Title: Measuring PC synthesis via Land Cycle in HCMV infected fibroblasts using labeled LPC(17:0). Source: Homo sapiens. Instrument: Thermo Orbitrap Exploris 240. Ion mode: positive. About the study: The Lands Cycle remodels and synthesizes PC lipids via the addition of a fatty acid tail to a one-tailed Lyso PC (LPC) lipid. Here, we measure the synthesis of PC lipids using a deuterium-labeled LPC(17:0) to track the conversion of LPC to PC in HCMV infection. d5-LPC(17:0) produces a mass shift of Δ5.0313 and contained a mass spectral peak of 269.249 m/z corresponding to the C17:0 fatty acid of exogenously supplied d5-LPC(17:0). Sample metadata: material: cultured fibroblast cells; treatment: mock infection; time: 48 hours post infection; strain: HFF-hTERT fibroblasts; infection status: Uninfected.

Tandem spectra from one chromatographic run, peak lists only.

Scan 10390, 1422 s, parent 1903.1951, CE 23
m/z, Relative
242.663, 81.4
350.544, 100.0
626.104, 97.0
842.893, 82.4
1022.746, 93.7
1821.561, 99.1

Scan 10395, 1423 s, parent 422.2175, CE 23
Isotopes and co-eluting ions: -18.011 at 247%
m/z, Relative
82.958, 73.6
88.978, 100.0
112.862, 75.8
125.956, 87.5
140.959, 87.8
343.681, 87.9

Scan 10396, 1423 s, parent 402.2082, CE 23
m/z, Relative
55.034, 18.1
202.078, 100.0
306.760, 17.2
339.655, 17.7
360.329, 19.1

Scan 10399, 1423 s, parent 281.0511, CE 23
m/z, Relative
84.055, 18.0
93.953, 14.5
202.078, 100.0
228.961, 19.2
228.972, 18.2
238.128, 18.7
281.051, 53.5

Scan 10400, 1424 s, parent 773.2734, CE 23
m/z, Relative
110.919, 17.5
152.004, 16.7
202.077, 100.0
224.785, 16.1
566.843, 17.6
622.465, 18.9

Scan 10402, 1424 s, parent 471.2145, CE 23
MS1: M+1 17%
m/z, Relative
51.970, 11.7
73.945, 11.8
76.879, 12.7
202.078, 100.0
239.753, 13.9
471.213, 69.7

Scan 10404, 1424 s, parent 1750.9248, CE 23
m/z, Relative
202.078, 95.7
228.963, 100.0
466.242, 21.6
540.745, 23.4
638.972, 20.6
1097.436, 20.9

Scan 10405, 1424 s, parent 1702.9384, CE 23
m/z, Relative
183.574, 21.4
202.078, 100.0
267.137, 23.9
291.442, 20.6
411.685, 21.3
444.244, 22.6
523.203, 23.0
1023.097, 23.0
1063.281, 22.7
1216.500, 23.0

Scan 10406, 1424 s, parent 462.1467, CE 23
m/z, Relative
51.072, 17.6
80.911, 21.0
91.105, 18.4
195.950, 16.6
202.078, 100.0
228.968, 29.8
266.759, 17.8
361.171, 17.7
371.239, 19.3
438.226, 21.8

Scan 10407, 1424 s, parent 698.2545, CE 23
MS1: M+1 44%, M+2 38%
m/z, Relative
181.842, 17.1
202.078, 100.0
203.084, 21.2
236.967, 17.7
320.106, 15.9
327.380, 16.2
368.905, 16.3
389.706, 18.6
591.850, 17.8
607.989, 17.5

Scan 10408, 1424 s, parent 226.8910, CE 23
m/z, Relative
52.140, 15.5
60.556, 16.1
61.870, 16.2
65.806, 17.0
66.681, 15.4
76.456, 18.5
117.577, 18.6
182.877, 17.8
202.078, 100.0

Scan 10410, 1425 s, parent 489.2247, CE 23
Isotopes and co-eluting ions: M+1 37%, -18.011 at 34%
m/z, Relative
53.915, 4.7
56.916, 4.6
76.076, 4.6
202.078, 26.6
202.088, 4.8
203.081, 7.1
296.235, 5.2
346.962, 5.6
489.225, 100.0

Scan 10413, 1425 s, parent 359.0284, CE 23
m/z, Relative
100.908, 17.3
202.078, 100.0
203.082, 20.0
218.133, 19.7

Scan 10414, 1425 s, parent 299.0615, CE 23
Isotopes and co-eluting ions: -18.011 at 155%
m/z, Relative
55.426, 18.8
65.516, 17.4
77.769, 15.2
78.353, 17.1
119.436, 16.7
202.078, 100.0
225.128, 23.8

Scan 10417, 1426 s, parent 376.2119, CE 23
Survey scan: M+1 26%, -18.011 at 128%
m/z, Relative
51.050, 100.0
64.097, 94.8
70.073, 84.1
85.926, 86.6
363.161, 92.6

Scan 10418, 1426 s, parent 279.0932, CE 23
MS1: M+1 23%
m/z, Relative
55.022, 3.9
95.145, 4.3
108.532, 3.9
148.609, 4.7
170.684, 4.6
228.972, 5.0
279.093, 100.0

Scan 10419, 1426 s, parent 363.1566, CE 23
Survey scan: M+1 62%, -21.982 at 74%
m/z, Relative
204.449, 9.3
224.400, 9.2
228.964, 12.0
276.214, 9.5
363.157, 100.0

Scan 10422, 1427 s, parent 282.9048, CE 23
m/z, Relative
62.887, 94.4
90.030, 87.8
135.140, 84.5
228.970, 100.0

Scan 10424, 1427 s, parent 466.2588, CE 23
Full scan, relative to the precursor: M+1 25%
m/z, Relative
67.021, 66.0
69.053, 79.1
85.110, 100.0
100.911, 70.7
101.093, 70.2
135.983, 69.2
136.827, 70.9
449.715, 73.4

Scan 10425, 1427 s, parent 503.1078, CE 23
m/z, Relative
90.019, 23.3
111.984, 24.4
149.045, 32.4
164.166, 27.3
222.777, 24.4
279.132, 23.4
281.050, 31.2
299.062, 100.0
341.100, 23.5
415.036, 58.1

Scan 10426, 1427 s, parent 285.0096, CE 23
m/z, Relative
77.023, 93.6
110.880, 100.0
126.094, 94.8

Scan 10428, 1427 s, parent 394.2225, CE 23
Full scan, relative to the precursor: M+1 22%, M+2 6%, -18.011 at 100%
m/z, Relative
54.916, 84.3
127.099, 82.8
128.862, 78.2
139.982, 86.3
217.224, 82.4
228.974, 100.0
250.249, 90.1
302.275, 98.0
351.180, 83.7
384.925, 84.1

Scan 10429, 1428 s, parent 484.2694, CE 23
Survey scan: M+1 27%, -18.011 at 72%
m/z, Relative
192.018, 37.8
228.961, 35.9
469.787, 36.2
484.276, 100.0

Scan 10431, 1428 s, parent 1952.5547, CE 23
m/z, Relative
152.446, 99.4
158.664, 89.1
165.052, 94.8
269.952, 89.2
311.175, 89.4
780.896, 97.1
1139.042, 92.3
1190.171, 100.0
1697.041, 97.8
1711.830, 95.1

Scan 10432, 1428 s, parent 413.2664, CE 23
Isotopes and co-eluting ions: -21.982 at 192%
m/z, Relative
160.047, 24.3
219.112, 25.0
221.846, 28.4
242.275, 28.8
243.097, 24.8
267.160, 25.0
282.905, 29.9
319.896, 24.4
331.352, 29.7
413.266, 100.0

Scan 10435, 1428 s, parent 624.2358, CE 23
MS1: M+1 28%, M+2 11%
m/z, Relative
202.089, 100.0
205.988, 78.0
309.258, 67.5
566.826, 64.8
597.947, 70.1
619.359, 77.1

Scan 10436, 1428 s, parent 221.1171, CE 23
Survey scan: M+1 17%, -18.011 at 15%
m/z, Relative
90.977, 31.1
157.940, 4.3
192.032, 6.5
221.117, 100.0

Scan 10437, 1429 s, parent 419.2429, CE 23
m/z, Relative
171.203, 46.0
202.089, 100.0
207.800, 49.2
249.109, 42.6
249.251, 46.9
281.216, 46.7
290.318, 50.6

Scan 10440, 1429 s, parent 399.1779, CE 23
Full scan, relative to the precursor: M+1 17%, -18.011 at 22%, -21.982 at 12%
m/z, Relative
58.960, 1.9
65.016, 1.7
66.920, 1.7
83.907, 2.1
108.000, 1.9
123.974, 2.0
158.877, 2.0
228.968, 3.2
399.178, 100.0

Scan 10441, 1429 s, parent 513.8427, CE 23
m/z, Relative
249.733, 96.1
250.014, 100.0
285.218, 85.7
364.107, 82.6

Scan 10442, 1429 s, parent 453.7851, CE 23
m/z, Relative
202.146, 68.4
357.076, 100.0
403.919, 76.8

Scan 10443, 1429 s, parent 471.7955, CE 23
m/z, Relative
202.089, 100.0
303.744, 45.7
418.016, 52.1

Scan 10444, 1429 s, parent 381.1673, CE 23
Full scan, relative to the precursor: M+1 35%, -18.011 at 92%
m/z, Relative
56.987, 5.7
148.891, 5.4
195.903, 5.7
202.066, 13.2
202.089, 11.6
338.890, 6.0
344.851, 5.7
381.167, 100.0

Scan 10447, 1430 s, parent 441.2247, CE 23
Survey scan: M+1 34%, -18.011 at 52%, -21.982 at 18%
m/z, Relative
121.001, 3.6
122.052, 3.5
134.964, 3.7
266.166, 4.2
269.967, 4.0
271.178, 3.8
283.247, 3.5
395.205, 4.9
404.006, 3.3
441.224, 100.0

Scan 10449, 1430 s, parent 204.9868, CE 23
m/z, Relative
53.053, 15.6
84.960, 18.0
88.978, 15.7
148.913, 15.5
202.089, 29.3
204.987, 100.0

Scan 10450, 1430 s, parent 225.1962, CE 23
m/z, Relative
93.048, 12.1
100.940, 15.3
107.866, 12.5
117.884, 12.4
120.997, 13.9
154.033, 15.8
225.196, 100.0

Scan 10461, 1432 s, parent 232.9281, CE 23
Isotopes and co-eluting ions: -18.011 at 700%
m/z, Relative
88.978, 50.4
169.913, 56.1
202.089, 100.0

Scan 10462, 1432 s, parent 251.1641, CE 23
m/z, Relative
135.081, 41.0
251.164, 100.0

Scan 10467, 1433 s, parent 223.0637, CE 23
m/z, Relative
65.047, 20.2
69.998, 20.3
109.949, 21.6
223.063, 100.0

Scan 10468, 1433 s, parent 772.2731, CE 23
m/z, Relative
94.880, 61.9
202.089, 100.0
239.095, 75.3
289.936, 61.1
295.105, 64.3
349.913, 64.7
431.230, 62.5
534.918, 68.7
556.014, 61.8
579.481, 73.1

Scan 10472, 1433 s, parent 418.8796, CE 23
m/z, Relative
60.905, 37.3
194.053, 48.5
228.968, 100.0
290.179, 40.6
407.380, 39.3

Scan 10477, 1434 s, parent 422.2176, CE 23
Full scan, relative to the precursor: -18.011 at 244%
m/z, Relative
60.404, 24.0
64.422, 23.7
74.202, 24.2
75.479, 26.6
87.172, 26.9
89.603, 24.0
117.590, 27.3
186.387, 24.1
228.955, 44.8
228.971, 100.0

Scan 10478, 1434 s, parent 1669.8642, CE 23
m/z, Relative
391.176, 83.2
444.345, 93.9
456.182, 95.6
464.084, 82.5
483.478, 86.7
515.990, 89.6
558.587, 100.0

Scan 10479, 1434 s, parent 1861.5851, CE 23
m/z, Relative
202.089, 100.0
530.185, 57.8
571.901, 56.5
635.475, 51.7
690.634, 65.2
790.308, 54.5
810.729, 55.1
1482.815, 75.8
1500.647, 68.7
1577.276, 53.7

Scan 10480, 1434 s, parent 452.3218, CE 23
m/z, Relative
74.026, 84.8
95.912, 74.9
227.793, 83.0
236.188, 72.7
240.235, 87.5
242.175, 89.4
284.814, 100.0
317.701, 86.0

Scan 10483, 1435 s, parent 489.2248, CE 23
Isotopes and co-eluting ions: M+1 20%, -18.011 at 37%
m/z, Relative
57.953, 44.4
71.078, 37.6
76.959, 37.6
101.881, 35.4
106.992, 39.1
226.876, 46.3
228.959, 76.5
228.973, 100.0
452.796, 41.2

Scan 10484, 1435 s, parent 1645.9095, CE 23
m/z, Relative
150.914, 22.3
152.625, 18.2
178.189, 17.9
228.966, 100.0
260.688, 25.4
389.721, 23.8
1020.903, 22.5

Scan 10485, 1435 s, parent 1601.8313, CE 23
m/z, Relative
161.240, 19.6
221.354, 21.3
225.782, 21.1
227.160, 19.1
228.965, 100.0
545.974, 21.4
904.528, 22.9
933.194, 21.6
959.718, 30.7
1150.695, 24.1

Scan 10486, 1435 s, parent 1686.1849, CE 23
m/z, Relative
202.089, 100.0
689.630, 54.2
1424.007, 56.8

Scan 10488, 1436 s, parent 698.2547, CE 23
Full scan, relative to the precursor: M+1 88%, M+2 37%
m/z, Relative
141.156, 85.2
141.993, 98.6
170.952, 85.3
228.981, 100.0
316.306, 86.8
337.791, 86.0

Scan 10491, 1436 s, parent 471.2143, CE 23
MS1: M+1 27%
m/z, Relative
61.003, 21.1
61.005, 22.3
122.059, 21.2
139.008, 20.9
183.891, 21.8
208.881, 21.2
400.439, 24.8
401.062, 20.1
471.217, 100.0

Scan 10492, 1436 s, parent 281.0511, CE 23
m/z, Relative
63.031, 26.4
281.051, 100.0

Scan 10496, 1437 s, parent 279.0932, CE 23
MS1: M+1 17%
m/z, Relative
67.060, 4.0
73.999, 4.0
120.064, 3.7
158.161, 4.1
279.093, 100.0

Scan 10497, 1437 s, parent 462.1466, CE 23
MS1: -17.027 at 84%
m/z, Relative
53.034, 78.2
140.182, 79.3
154.995, 75.6
168.927, 78.6
222.153, 91.4
228.962, 100.0
373.693, 82.9
420.850, 93.4
459.452, 86.9

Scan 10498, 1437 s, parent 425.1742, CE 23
m/z, Relative
196.235, 44.7
202.089, 75.0
268.288, 34.6
425.176, 100.0

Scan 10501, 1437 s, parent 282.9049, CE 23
m/z, Relative
159.954, 43.2
169.073, 44.6
202.089, 100.0
228.970, 43.8

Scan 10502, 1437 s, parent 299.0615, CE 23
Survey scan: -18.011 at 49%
m/z, Relative
95.933, 59.3
162.027, 59.5
225.128, 100.0
263.329, 66.9
289.146, 53.7

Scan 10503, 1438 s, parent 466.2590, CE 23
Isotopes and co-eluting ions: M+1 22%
m/z, Relative
159.827, 94.2
182.216, 80.7
217.819, 75.8
228.967, 100.0

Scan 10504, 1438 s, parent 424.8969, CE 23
m/z, Relative
90.096, 100.0
112.002, 95.0
116.931, 90.8
133.968, 94.2
148.009, 97.6
270.837, 94.8
305.003, 94.1

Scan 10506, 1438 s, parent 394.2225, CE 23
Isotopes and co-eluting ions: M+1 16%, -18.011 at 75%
m/z, Relative
88.978, 97.2
90.089, 86.6
94.006, 76.2
98.951, 100.0
151.078, 83.4

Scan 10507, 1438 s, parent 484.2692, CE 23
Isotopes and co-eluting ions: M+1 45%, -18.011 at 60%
m/z, Relative
51.766, 92.1
56.419, 95.2
61.854, 99.6
63.104, 92.1
63.876, 99.3
102.423, 100.0
146.524, 85.7
188.645, 88.8
200.003, 92.1
217.903, 91.7

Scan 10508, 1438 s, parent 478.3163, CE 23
m/z, Relative
55.941, 33.7
91.051, 30.9
142.814, 30.5
149.965, 30.8
202.066, 74.5
211.080, 31.8
226.039, 31.6
228.960, 100.0
228.975, 46.7
385.262, 34.3

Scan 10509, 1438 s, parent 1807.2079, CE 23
m/z, Relative
186.966, 93.5
239.206, 85.0
306.602, 73.6
572.177, 100.0
791.856, 93.1
1617.746, 95.4

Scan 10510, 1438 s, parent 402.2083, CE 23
m/z, Relative
53.415, 15.2
53.634, 14.0
58.882, 12.3
60.898, 12.0
68.128, 11.5
84.430, 12.5
124.453, 11.9
202.078, 100.0
209.345, 13.0
223.359, 13.1

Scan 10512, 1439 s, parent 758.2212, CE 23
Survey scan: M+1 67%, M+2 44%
m/z, Relative
202.078, 33.5
221.085, 14.8
239.096, 15.9
281.051, 36.6
299.061, 100.0
355.070, 40.1
359.029, 38.4
415.037, 40.0
429.088, 54.3
503.108, 45.6

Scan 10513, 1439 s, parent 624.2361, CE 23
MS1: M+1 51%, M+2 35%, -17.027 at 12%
m/z, Relative
121.548, 23.7
132.806, 20.9
202.078, 100.0
251.507, 25.2
282.409, 22.8

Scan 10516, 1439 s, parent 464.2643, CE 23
m/z, Relative
66.959, 12.8
79.930, 13.4
202.077, 100.0
328.808, 17.7
430.687, 14.7

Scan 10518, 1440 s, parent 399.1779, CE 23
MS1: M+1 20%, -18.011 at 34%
m/z, Relative
56.010, 2.4
85.000, 2.1
106.889, 2.3
119.068, 2.2
175.811, 2.2
202.078, 13.6
228.960, 6.9
297.681, 2.1
388.447, 2.5
399.178, 100.0

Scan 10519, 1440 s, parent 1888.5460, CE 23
m/z, Relative
161.956, 21.9
202.078, 100.0
228.972, 68.4
368.318, 22.1
496.088, 25.2
502.489, 24.3
741.738, 23.3
1270.865, 24.9
1461.520, 27.2
1719.684, 24.3

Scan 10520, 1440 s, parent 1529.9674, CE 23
m/z, Relative
228.709, 93.5
228.967, 81.6
232.601, 71.2
259.634, 67.3
355.343, 67.2
400.225, 67.8
419.166, 72.1
569.730, 85.2
624.480, 100.0

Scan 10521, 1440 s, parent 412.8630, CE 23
m/z, Relative
58.906, 15.3
75.887, 16.9
119.961, 16.3
151.056, 17.5
202.078, 100.0
205.082, 18.1
246.739, 16.8
289.874, 17.3

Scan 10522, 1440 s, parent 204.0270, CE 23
m/z, Relative
126.019, 18.1
202.078, 100.0
204.027, 83.9

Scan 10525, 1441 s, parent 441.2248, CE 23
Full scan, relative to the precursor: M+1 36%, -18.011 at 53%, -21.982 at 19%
m/z, Relative
169.115, 2.9
202.078, 13.1
203.085, 2.9
228.967, 3.5
282.718, 3.4
290.872, 2.9
299.188, 2.7
441.224, 100.0

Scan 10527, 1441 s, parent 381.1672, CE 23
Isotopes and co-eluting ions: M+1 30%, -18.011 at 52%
m/z, Relative
56.952, 5.7
65.064, 6.2
94.061, 5.5
159.960, 6.1
190.794, 6.1
202.078, 21.4
203.083, 5.9
314.720, 6.7
323.004, 6.2
381.167, 100.0

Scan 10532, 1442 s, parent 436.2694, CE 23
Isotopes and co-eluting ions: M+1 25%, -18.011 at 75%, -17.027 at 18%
m/z, Relative
53.628, 76.1
71.691, 83.3
72.674, 84.9
97.844, 83.9
226.668, 74.3
240.146, 80.9
366.891, 100.0

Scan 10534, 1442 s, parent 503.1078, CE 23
m/z, Relative
82.581, 28.6
84.123, 32.2
87.526, 29.8
117.344, 29.7
152.693, 29.1
217.709, 28.8
255.325, 31.7
281.052, 40.3
299.062, 84.0
415.037, 100.0

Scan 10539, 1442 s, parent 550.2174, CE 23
m/z, Relative
59.642, 77.7
61.534, 100.0
61.763, 77.7
65.714, 79.9
73.382, 88.4
74.216, 77.6
77.478, 76.7
207.060, 81.5
258.408, 82.1
299.766, 98.5

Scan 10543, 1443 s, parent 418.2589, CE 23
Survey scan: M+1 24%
m/z, Relative
64.217, 90.4
65.381, 79.9
88.016, 83.0
107.714, 87.0
110.018, 78.6
114.711, 75.5
120.476, 78.9
144.405, 76.5
155.680, 100.0
344.454, 95.1

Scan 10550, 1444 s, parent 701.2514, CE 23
m/z, Relative
101.141, 31.1
228.964, 100.0
258.243, 35.2
418.874, 31.3
608.549, 30.9

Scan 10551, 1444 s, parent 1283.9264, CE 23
m/z, Relative
134.165, 42.7
228.965, 100.0
240.787, 45.7
306.748, 54.7
629.109, 50.3
681.002, 53.5
1155.726, 52.5

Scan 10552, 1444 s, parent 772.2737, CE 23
m/z, Relative
295.104, 77.7
333.136, 72.6
336.150, 75.6
369.121, 100.0
390.440, 89.8
624.488, 79.6

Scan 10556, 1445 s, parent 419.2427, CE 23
m/z, Relative
117.985, 34.1
228.965, 100.0
238.743, 34.2
319.761, 33.1
323.362, 32.1
329.118, 33.2
353.161, 35.9
397.823, 37.1
410.743, 31.3

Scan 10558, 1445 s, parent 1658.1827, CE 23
m/z, Relative
161.375, 82.6
162.561, 82.2
216.673, 78.4
282.512, 83.5
338.429, 80.7
352.662, 85.0
356.646, 83.9
556.385, 84.2
808.670, 88.2
1434.836, 100.0

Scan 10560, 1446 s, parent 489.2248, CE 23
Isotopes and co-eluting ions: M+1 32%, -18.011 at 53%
m/z, Relative
59.020, 5.0
87.106, 5.4
119.063, 5.4
202.089, 8.2
206.835, 5.9
261.853, 5.6
282.204, 5.3
374.899, 5.5
418.997, 8.6
489.224, 100.0

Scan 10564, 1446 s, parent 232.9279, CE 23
m/z, Relative
202.089, 100.0
205.766, 44.6
214.918, 58.6
217.274, 48.9
222.151, 63.5
228.972, 57.2

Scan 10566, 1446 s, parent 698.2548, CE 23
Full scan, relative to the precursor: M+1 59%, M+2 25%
m/z, Relative
102.129, 55.5
202.090, 100.0
228.961, 56.9
295.103, 80.0
369.123, 64.9

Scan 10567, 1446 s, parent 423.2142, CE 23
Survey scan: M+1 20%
m/z, Relative
88.979, 5.7
124.143, 5.2
135.964, 5.3
151.976, 6.2
202.089, 11.6
228.966, 10.7
393.009, 6.5
406.802, 6.9
423.214, 100.0

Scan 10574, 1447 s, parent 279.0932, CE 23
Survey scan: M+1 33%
m/z, Relative
82.764, 4.0
170.831, 3.7
248.530, 3.9
279.093, 100.0

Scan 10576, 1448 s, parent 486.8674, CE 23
m/z, Relative
60.558, 85.0
64.033, 70.5
100.145, 72.2
100.529, 75.8
125.257, 79.0
145.497, 71.8
159.252, 79.6
167.042, 71.9
178.402, 100.0
449.065, 78.4

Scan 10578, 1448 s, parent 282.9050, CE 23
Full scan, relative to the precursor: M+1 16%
m/z, Relative
63.120, 76.1
63.174, 76.3
63.917, 78.1
69.122, 100.0
76.805, 80.3
89.353, 77.5
103.144, 84.0
105.730, 83.8
183.131, 81.2
212.490, 83.9

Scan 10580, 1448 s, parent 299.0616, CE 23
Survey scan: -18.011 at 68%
m/z, Relative
88.978, 100.0
93.096, 89.8
218.166, 85.3
229.079, 99.2

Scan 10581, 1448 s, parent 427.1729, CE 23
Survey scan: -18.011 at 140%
m/z, Relative
53.927, 22.4
66.888, 16.1
121.102, 16.2
427.172, 100.0

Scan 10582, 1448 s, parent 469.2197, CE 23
m/z, Relative
53.946, 27.0
202.089, 57.4
285.844, 26.1
324.966, 28.5
469.220, 100.0

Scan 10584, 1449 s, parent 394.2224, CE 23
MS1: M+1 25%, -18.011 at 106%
m/z, Relative
88.978, 100.0
215.094, 75.6
228.966, 67.8
300.316, 79.6
331.375, 69.8
366.854, 73.7
383.388, 75.7

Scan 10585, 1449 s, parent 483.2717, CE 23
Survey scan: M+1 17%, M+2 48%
m/z, Relative
133.086, 55.7
179.214, 53.9
202.089, 100.0
215.056, 56.9
228.960, 49.3
377.042, 49.4
464.114, 59.5

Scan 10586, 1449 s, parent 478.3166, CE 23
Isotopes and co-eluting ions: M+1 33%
m/z, Relative
71.940, 88.0
102.021, 92.2
165.039, 100.0
166.811, 95.0
228.972, 96.1
431.957, 95.4

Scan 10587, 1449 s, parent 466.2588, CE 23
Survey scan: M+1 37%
m/z, Relative
57.265, 84.5
61.297, 81.3
67.841, 100.0
68.574, 81.1
70.002, 89.5
70.052, 83.4
92.517, 92.2
128.706, 80.7
239.962, 92.8
272.588, 91.2

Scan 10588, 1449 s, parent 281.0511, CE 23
m/z, Relative
51.849, 37.8
67.355, 31.8
74.342, 36.2
82.334, 31.6
86.670, 34.4
90.190, 34.6
117.504, 39.6
192.250, 37.2
233.584, 35.3
281.051, 100.0

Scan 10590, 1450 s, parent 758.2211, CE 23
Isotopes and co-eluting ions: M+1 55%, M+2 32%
m/z, Relative
149.045, 12.3
221.085, 12.5
239.095, 24.8
281.052, 22.8
299.062, 100.0
355.071, 38.5
359.028, 30.0
415.036, 42.0
429.088, 55.1
503.107, 56.6

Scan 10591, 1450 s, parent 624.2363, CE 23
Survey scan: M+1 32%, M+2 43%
m/z, Relative
79.774, 86.9
91.212, 89.3
177.837, 81.7
193.668, 89.7
273.583, 87.6
376.958, 85.1
430.018, 100.0

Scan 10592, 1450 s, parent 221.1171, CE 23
m/z, Relative
57.956, 5.5
68.076, 6.0
74.879, 5.0
90.977, 29.0
150.110, 4.4
221.117, 100.0

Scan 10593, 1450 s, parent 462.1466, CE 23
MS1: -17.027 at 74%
m/z, Relative
70.917, 48.0
103.073, 53.5
137.969, 46.9
151.099, 53.9
202.089, 100.0
202.762, 47.4
352.755, 50.6
389.731, 45.0

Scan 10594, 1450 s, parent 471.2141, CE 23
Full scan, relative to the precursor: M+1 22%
m/z, Relative
92.104, 18.7
112.841, 15.8
147.072, 14.9
202.089, 36.1
305.904, 17.0
374.176, 17.2
415.298, 17.4
471.213, 100.0

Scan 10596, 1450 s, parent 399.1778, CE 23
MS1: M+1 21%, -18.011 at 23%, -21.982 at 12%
m/z, Relative
88.120, 2.2
202.089, 5.0
310.293, 2.7
389.206, 2.3
399.178, 100.0

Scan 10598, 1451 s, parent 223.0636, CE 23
m/z, Relative
56.906, 21.2
109.927, 18.1
130.061, 16.8
202.066, 41.2
202.089, 40.3
223.064, 100.0

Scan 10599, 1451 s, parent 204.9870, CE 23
m/z, Relative
88.978, 30.5
202.089, 23.8
204.987, 100.0

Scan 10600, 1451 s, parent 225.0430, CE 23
m/z, Relative
72.015, 23.5
106.112, 19.9
116.922, 24.9
129.905, 23.2
137.816, 21.9
177.110, 20.6
225.043, 100.0

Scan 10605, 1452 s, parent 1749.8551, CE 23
m/z, Relative
156.762, 22.1
182.208, 15.9
200.429, 20.1
202.089, 32.8
228.966, 100.0
240.553, 18.6
427.542, 17.4
492.714, 18.1
711.912, 18.6
761.770, 19.3

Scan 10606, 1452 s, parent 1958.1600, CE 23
m/z, Relative
178.758, 75.3
197.163, 76.2
485.993, 81.8
603.669, 83.2
709.731, 100.0
1296.944, 90.7

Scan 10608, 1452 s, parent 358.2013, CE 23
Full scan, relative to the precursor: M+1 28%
m/z, Relative
87.982, 52.1
130.000, 44.9
202.089, 100.0
228.957, 44.7
228.970, 47.4
344.939, 42.2
358.203, 45.1

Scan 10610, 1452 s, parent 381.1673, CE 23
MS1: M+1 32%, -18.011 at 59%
m/z, Relative
68.946, 4.9
137.128, 5.6
194.094, 6.2
228.963, 28.4
381.168, 100.0

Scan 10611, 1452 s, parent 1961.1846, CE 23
m/z, Relative
202.089, 100.0
204.938, 47.6
214.664, 47.1
220.607, 53.0
228.969, 55.1
272.292, 49.2
681.174, 52.5
953.611, 55.9

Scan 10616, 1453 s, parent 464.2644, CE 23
m/z, Relative
69.081, 69.0
141.182, 74.0
208.169, 93.6
231.202, 81.1
285.914, 72.2
300.878, 81.2
396.949, 100.0
408.757, 76.8
452.854, 73.7

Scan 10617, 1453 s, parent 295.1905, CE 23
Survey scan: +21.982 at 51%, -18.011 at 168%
m/z, Relative
52.398, 56.5
59.133, 52.9
67.340, 45.6
68.030, 60.3
89.197, 49.0
98.682, 43.8
164.920, 100.0
187.299, 55.1
295.189, 48.5

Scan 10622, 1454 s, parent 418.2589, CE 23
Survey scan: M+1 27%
m/z, Relative
50.054, 50.2
88.978, 100.0
101.903, 57.6
103.019, 58.7
228.965, 54.7
256.831, 56.6

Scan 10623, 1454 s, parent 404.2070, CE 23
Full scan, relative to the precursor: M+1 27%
m/z, Relative
76.891, 79.6
136.112, 83.7
143.817, 75.9
213.906, 95.4
338.393, 100.0

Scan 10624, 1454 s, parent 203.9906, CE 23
m/z, Relative
200.970, 17.2
202.078, 100.0
203.991, 91.9

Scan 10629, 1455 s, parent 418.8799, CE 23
m/z, Relative
58.955, 17.9
78.018, 16.6
88.994, 15.0
167.917, 12.7
202.078, 100.0
228.973, 15.6
314.043, 18.9
327.401, 13.5
416.328, 14.4
